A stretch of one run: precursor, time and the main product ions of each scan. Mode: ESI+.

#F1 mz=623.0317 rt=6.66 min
{"mz_values": [184.8599,331.9398,351.9469,353.9431,393.9595,413.9675,415.9668,455.9805,475.9801,477.9815,540.0015,541.0058,558.0109,623.0318], "intensity_values": [12,10,8,5,15,8,9,9,11,23,83,8,22,100]}

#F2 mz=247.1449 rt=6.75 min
{"mz_values": [80.8961,83.0107,104.9468,107.0180,107.9255,124.0458,125.0529,148.0507,165.0783,166.9760,184.8600,185.8653,189.0815], "intensity_values": [5,5,9,9,7,100,7,20,12,4,25,4,6]}

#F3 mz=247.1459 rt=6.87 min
{"mz_values": [107.9237,124.0462,148.0507,149.0542,162.8799,165.0810,184.8595], "intensity_values": [5,100,19,4,5,9,15]}

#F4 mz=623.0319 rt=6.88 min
{"mz_values": [184.8588,284.8000,351.9465,393.9644,395.9547,415.9644,455.9799,457.9818,475.9896,477.9842,540.0030,541.0024,558.0193,623.0313], "intensity_values": [23,7,8,13,8,13,12,7,24,36,100,9,26,91]}

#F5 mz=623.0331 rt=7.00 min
{"mz_values": [162.8755,184.8600,284.7970,351.9437,393.9636,413.9623,415.9622,455.9846,475.9901,477.9787,540.0017,558.0170,559.0176,623.0313], "intensity_values": [9,34,14,8,15,11,12,12,11,36,100,29,8,97]}

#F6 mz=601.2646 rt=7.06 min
{"mz_values": [107.9229,123.0014,162.8745,184.8595,185.8583,242.8232,266.8719,269.8428,284.7954,346.7737,519.2563,520.2624,521.2571,599.4500], "intensity_values": [3,3,3,15,3,3,4,2,5,6,100,26,5,3]}

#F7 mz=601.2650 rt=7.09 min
{"mz_values": [104.9468,176.0345,184.8606,186.9647,242.8270,284.7978,309.1142,337.0912,346.7808,446.7112,519.2576,520.2605,521.2669,599.4379], "intensity_values": [5,4,13,3,3,6,4,3,7,4,100,34,9,3]}

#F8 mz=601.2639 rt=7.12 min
{"mz_values": [172.9494,172.9886,184.8579,185.8556,186.9647,266.8681,269.8473,284.7971,346.7729,519.2577,520.2626,521.2593,599.5070,599.5396], "intensity_values": [2,2,10,3,3,4,2,5,3,100,27,9,2,2]}

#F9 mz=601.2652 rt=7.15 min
{"mz_values": [104.9465,175.0060,184.8601,186.9672,205.0966,262.8481,284.8007,285.8059,519.2591,520.2602,521.2678,539.3729,599.3398,599.4839], "intensity_values": [4,2,17,3,2,2,4,2,100,31,7,3,2,2]}

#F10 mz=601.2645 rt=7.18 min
{"mz_values": [184.8587,185.8591,242.8247,244.9351,245.0496,253.0861,282.8028,284.7970,346.7850,519.2581,520.2623,521.2616,598.1949,599.4639], "intensity_values": [11,2,3,3,2,3,2,3,3,100,29,5,2,2]}

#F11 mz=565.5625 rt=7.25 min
{"mz_values": [123.0388,184.8584,281.2757,282.2604,283.2658,299.2876,309.3105,310.2952,311.2976,327.3236,328.3288,337.0972,346.7783,563.3616], "intensity_values": [6,44,21,100,14,31,16,93,19,24,12,7,8,8]}

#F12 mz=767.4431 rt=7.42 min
{"mz_values": [102.0827,104.9476,162.0193,184.8614,186.9654,346.7795,519.2537,520.2701,587.5479,685.4396,686.4436,687.4518,688.4521,765.4224], "intensity_values": [9,8,3,6,4,3,13,4,4,100,48,9,4,5]}

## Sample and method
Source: Akkermansia muciniphila
MS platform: impact HD
Sample: strain: ATCC BAA-835; extract: 50% methanol-water; medium: diluted BHI; setting: anaerobic; treatment: no supplement (control); time: 48 h
Study: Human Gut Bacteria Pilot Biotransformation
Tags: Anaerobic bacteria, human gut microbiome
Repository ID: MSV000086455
